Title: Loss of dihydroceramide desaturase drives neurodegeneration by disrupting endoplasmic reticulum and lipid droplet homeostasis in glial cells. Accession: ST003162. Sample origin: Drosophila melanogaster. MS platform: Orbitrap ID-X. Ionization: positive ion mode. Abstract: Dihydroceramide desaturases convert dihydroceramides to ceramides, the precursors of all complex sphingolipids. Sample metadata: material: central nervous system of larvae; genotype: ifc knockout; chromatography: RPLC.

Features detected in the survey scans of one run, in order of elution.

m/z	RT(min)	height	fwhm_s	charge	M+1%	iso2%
864.801	23.56	4.9e4	9	-	-	-
836.770	23.60	5.3e4	10	1	56	-
862.785	23.60	4.2e4	8	1	56	-
890.817	23.60	3.2e4	9	1	64	-
225.209	23.62	3.5e4	6	-	-	-
1384.380	23.64	5.8e4	6	-	-	-
1421.450	23.67	3.4e4	5	1	103	-
852.800	23.73	1.1e5	9	1	58	19
850.786	23.74	1.9e5	5	1	63	-
878.815	23.74	1.6e5	5	1	62	19
824.770	23.74	1.2e5	9	1	60	20
920.864	23.74	5.3e4	5	1	70	-
894.848	23.74	3.9e4	7	1	83	-
829.725	23.74	3.0e4	9	1	55	-
855.741	23.74	4.5e4	5	-	-	-
225.209	23.74	3.5e4	2	-	-	-
934.879	23.75	3.4e4	5	1	84	-
946.879	23.77	1.0e5	5	1	76	28
881.757	23.77	8.8e4	5	1	63	23
986.910	23.77	4.2e4	5	1	69	30
305.134	23.77	3.8e4	146	-	-	-
930.848	23.78	2.0e5	5	1	76	26
960.895	23.78	8.3e4	5	1	71	26
972.895	23.78	5.5e4	4	1	78	-
907.772	23.78	4.6e4	5	1	61	-
225.209	23.82	3.6e4	3	-	-	-
1465.416	23.83	1.7e5	5	1	128	-
866.816	23.87	3.1e4	9	1	68	-
838.785	23.89	4.4e4	11	1	55	-
225.209	23.89	3.2e4	5	-	-	-
225.209	23.99	3.7e4	6	-	-	-
852.801	24.05	8.6e4	6	1	58	23
906.847	24.05	4.9e4	4	1	55	-
880.832	24.06	7.4e4	6	1	61	26
904.832	24.06	5.7e4	5	1	51	-
878.817	24.06	5.2e4	5	1	60	-
932.863	24.06	3.7e4	5	1	56	-
225.209	24.08	4.2e4	6	-	-	-
531.408	24.13	8.7e4	2	-	-	-
618.512	24.13	4.9e4	2	-	-	-
225.209	24.18	4.4e4	13	-	-	-
880.832	24.34	7.7e4	5	1	60	20
908.864	24.34	5.9e4	5	1	65	33
225.209	24.36	4.4e4	6	-	-	-
225.209	24.44	4.4e4	2	-	-	-
493.855	24.44	3.0e4	8	-	-	-
225.209	24.47	4.4e4	2	-	-	-
225.209	24.56	5.2e4	6	-	-	-
908.864	24.59	5.9e4	5	1	61	25
936.895	24.59	4.9e4	4	1	60	26
225.209	24.69	5.4e4	7	-	-	-
618.513	24.70	4.3e4	3	-	-	-
225.209	24.74	5.7e4	4	-	-	-
225.209	24.77	6.1e4	2	-	-	-
225.209	24.93	7.4e4	12	-	-	-
225.209	25.00	7.5e4	5	-	-	-
890.890	25.12	3.8e4	5	1	79	-
225.209	25.26	7.8e4	13	-	-	-
225.209	25.34	7.2e4	5	-	-	-
225.209	25.39	7.2e4	4	-	-	-
225.209	25.45	8.3e4	2	-	-	-
225.209	25.50	8.9e4	3	-	-	-
225.209	25.54	7.2e4	2	-	-	-
225.209	25.60	8.0e4	6	-	-	-
225.209	25.67	8.3e4	2	-	-	-
225.209	25.76	9.0e4	6	-	-	-
225.209	25.81	7.6e4	3	-	-	-
